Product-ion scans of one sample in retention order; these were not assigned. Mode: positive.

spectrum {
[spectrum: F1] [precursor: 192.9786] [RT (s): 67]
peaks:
135.043;100 / 107.050;46 / 91.053;11 / 164.992;11
84.958;7 / 80.946;6 / 142.018;6 / 86.950;6
120.084;6 / 121.090;6 / 162.011;6 / 189.102;6
151.965;6 / 101.937;6
}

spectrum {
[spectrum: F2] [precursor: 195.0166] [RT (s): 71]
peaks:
135.043;100 / 107.050;28 / 170.986;11 / 98.984;10
141.970;9 / 118.960;9 / 171.041;8 / 149.017;8
136.951;8 / 113.015;7 / 90.947;7 / 128.952;7
108.050;6 / 116.932;6
}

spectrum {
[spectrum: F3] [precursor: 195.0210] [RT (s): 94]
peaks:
135.045;100 / 107.049;97 / 167.067;15 / 147.024;13
135.119;13 / 76.926;13 / 150.975;12 / 169.119;12
182.956;11 / 119.961;11 / 148.070;11 / 152.931;11
112.993;10 / 167.926;10
}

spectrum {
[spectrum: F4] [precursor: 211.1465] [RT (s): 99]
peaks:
84.959;100 / 176.980;29 / 114.090;21 / 186.963;14
190.927;13 / 137.986;13 / 138.087;12 / 90.904;11
156.967;11 / 80.944;11 / 164.985;10 / 155.153;10
191.040;10 / 194.119;10
}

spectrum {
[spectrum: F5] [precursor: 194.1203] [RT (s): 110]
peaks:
135.045;100 / 107.049;55 / 136.956;22 / 164.987;20
194.118;16 / 128.965;12 / 80.991;11 / 145.960;11
113.943;10 / 140.984;10 / 90.949;10 / 79.052;9
130.911;9 / 126.961;9
}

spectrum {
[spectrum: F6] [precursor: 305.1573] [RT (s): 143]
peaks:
305.157;100 / 84.082;15 / 100.967;14 / 251.948;10
211.941;9 / 127.006;8 / 145.898;8 / 184.887;8
139.978;7 / 174.972;7 / 112.990;7 / 208.991;6
120.082;6 / 162.939;6
}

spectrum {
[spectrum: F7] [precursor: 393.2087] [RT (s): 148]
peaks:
393.206;100 / 131.004;15 / 297.919;12 / 231.060;11
266.009;11 / 214.941;10 / 241.037;10 / 101.954;10
255.955;10 / 248.917;9 / 275.940;9 / 310.875;9
177.135;9 / 225.964;9
}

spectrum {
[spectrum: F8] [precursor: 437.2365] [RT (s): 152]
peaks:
437.234;100 / 286.895;12 / 115.962;12 / 202.032;11
285.954;11 / 304.027;10 / 317.096;10 / 231.090;10
342.885;10 / 86.059;10 / 428.238;10 / 243.870;9
324.867;9 / 329.896;9
}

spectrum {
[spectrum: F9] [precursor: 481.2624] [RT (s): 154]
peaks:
481.263;100 / 131.004;18 / 115.961;9 / 264.053;8
365.435;8 / 409.803;8 / 228.981;8 / 265.107;8
312.920;7 / 307.878;7 / 251.124;7 / 335.925;7
388.394;7 / 109.063;6
}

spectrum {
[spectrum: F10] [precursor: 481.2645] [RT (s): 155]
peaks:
481.260;100 / 284.960;16 / 327.850;11 / 382.880;11
169.017;10 / 338.780;10 / 438.816;10 / 149.015;10
410.867;9 / 189.996;9 / 159.019;8 / 170.136;8
246.905;8 / 286.970;8
}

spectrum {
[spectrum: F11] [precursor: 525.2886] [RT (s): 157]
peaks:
525.289;100 / 273.108;16 / 361.943;15 / 327.230;15
300.942;14 / 232.898;14 / 286.171;13 / 250.953;13
212.937;12 / 386.817;11 / 204.114;11 / 249.962;11
363.954;11 / 192.100;10
}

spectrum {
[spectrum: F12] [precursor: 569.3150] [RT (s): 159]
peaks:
569.311;100 / 504.073;11 / 348.863;9 / 404.953;9
129.104;8 / 466.284;8 / 399.295;8 / 369.836;8
466.813;8 / 314.898;7 / 255.983;7 / 258.110;7
365.090;7 / 130.068;6
}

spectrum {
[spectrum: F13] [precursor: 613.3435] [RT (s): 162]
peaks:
613.340;100 / 573.792;16 / 458.984;15 / 84.045;14
213.035;14 / 451.182;14 / 376.874;13 / 237.021;13
408.401;12 / 473.813;12 / 298.913;12 / 338.984;12
373.938;12 / 355.934;12
}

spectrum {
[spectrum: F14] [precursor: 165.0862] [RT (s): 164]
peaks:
84.960;100 / 123.093;14 / 120.084;10 / 134.023;7
136.061;7 / 125.023;6 / 125.078;6 / 98.974;6
136.936;6 / 82.972;5 / 96.001;5 / 102.969;5
149.070;5 / 105.999;5
}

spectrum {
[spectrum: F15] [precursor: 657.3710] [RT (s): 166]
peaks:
657.370;100 / 84.080;15 / 102.055;13 / 171.077;11
321.178;9 / 143.083;9 / 86.096;8 / 240.131;8
86.057;7 / 155.078;7 / 329.154;7 / 129.101;6
420.858;6 / 383.842;6
}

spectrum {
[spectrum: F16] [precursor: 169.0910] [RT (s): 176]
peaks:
84.959;100 / 88.950;15 / 88.982;11 / 142.017;10
155.991;10 / 123.047;10 / 156.973;9 / 122.081;9
131.000;9 / 131.059;6 / 125.005;6 / 137.024;6
127.064;6 / 112.872;5
}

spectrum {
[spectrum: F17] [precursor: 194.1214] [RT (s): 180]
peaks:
135.043;100 / 107.049;87 / 136.048;26 / 194.118;18
90.905;9 / 112.988;8 / 79.053;8 / 109.929;8
98.999;7 / 132.929;7 / 83.047;7 / 98.063;7
117.016;7 / 149.012;7
}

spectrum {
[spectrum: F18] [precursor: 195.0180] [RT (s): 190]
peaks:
135.043;100 / 107.050;21 / 136.046;17 / 109.934;10
114.054;10 / 165.022;8 / 160.906;8 / 98.059;8
160.861;7 / 176.906;7 / 82.979;6 / 115.032;6
125.016;6 / 115.051;6
}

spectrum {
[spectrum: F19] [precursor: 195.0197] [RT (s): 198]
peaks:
135.044;100 / 107.048;62 / 119.088;10 / 150.123;8
154.076;8 / 187.969;8 / 145.965;8 / 130.914;7
103.953;7 / 109.053;7 / 129.944;7 / 95.083;6
116.001;6 / 136.043;6
}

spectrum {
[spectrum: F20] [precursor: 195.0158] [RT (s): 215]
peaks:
135.045;100 / 107.048;54 / 149.108;10 / 97.990;10
171.029;8 / 193.020;8 / 155.077;8 / 144.978;7
98.058;7 / 157.036;7 / 112.991;6 / 150.049;6
79.053;6 / 148.940;6
}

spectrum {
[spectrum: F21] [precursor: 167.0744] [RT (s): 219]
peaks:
84.960;100 / 102.970;16 / 120.077;15 / 98.976;10
121.079;10 / 131.002;10 / 95.049;8 / 80.047;7
141.061;7 / 126.032;7 / 97.022;7 / 116.949;7
131.974;7 / 93.066;6
}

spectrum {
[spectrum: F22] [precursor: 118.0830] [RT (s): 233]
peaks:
78.985;100 / 96.996;58 / 118.084;57 / 91.054;21
76.930;21 / 102.922;11 / 85.005;10 / 97.992;10
93.019;9 / 78.925;9 / 103.051;9 / 109.025;8
104.028;7 / 115.008;7
}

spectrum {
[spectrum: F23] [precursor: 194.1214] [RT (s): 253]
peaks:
135.044;100 / 107.050;28 / 136.044;13 / 79.054;9
122.065;9 / 92.902;8 / 149.045;8 / 153.970;8
150.088;8 / 90.948;7 / 140.948;7 / 164.945;6
90.979;5
}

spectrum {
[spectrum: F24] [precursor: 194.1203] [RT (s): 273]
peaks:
135.045;100 / 107.049;40 / 136.048;14 / 108.050;10
100.022;7 / 168.932;7 / 98.058;7 / 105.066;6
126.947;6 / 124.983;6 / 79.057;6 / 145.908;6
134.943;6 / 105.042;5
}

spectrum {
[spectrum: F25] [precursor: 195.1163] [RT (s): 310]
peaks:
107.049;100 / 135.044;86 / 195.116;20 / 83.978;10
136.048;10 / 154.077;10 / 108.053;10 / 77.037;9
124.956;9 / 76.979;8 / 161.954;8 / 153.137;8
91.054;8 / 107.958;7
}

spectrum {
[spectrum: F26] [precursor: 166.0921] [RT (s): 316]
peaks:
84.959;100 / 105.070;19 / 120.076;11 / 139.121;10
124.083;9 / 125.986;8 / 112.989;8 / 90.902;6
149.015;5 / 83.941;5 / 121.077;5 / 119.069;5
}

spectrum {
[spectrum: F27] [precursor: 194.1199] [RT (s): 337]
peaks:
135.043;100 / 107.048;49 / 163.130;11 / 194.120;10
91.056;9 / 130.065;8 / 144.959;8 / 111.043;8
176.066;7 / 136.013;7 / 122.031;7 / 131.000;7
125.071;6 / 98.058;6
}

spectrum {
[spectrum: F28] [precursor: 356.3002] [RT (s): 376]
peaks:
96.994;100 / 101.042;90 / 97.102;89 / 90.978;88
340.358;81 / 78.985;80 / 120.061;65 / 119.053;62
338.341;58 / 99.026;57 / 133.066;54 / 137.071;54
171.124;53 / 88.074;51
}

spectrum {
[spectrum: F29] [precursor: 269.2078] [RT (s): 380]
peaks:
186.222;100 / 147.087;27 / 228.171;25 / 148.081;19
213.978;19 / 222.139;19 / 182.073;18 / 97.102;18
91.054;15 / 137.130;14
}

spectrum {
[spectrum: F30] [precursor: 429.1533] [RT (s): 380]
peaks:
311.295;100 / 90.977;24 / 233.147;14 / 159.967;12
216.121;11 / 426.424;10 / 324.331;8 / 312.305;8
411.113;8 / 411.143;8 / 259.861;6 / 79.076;5
}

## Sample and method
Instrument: maXis
Run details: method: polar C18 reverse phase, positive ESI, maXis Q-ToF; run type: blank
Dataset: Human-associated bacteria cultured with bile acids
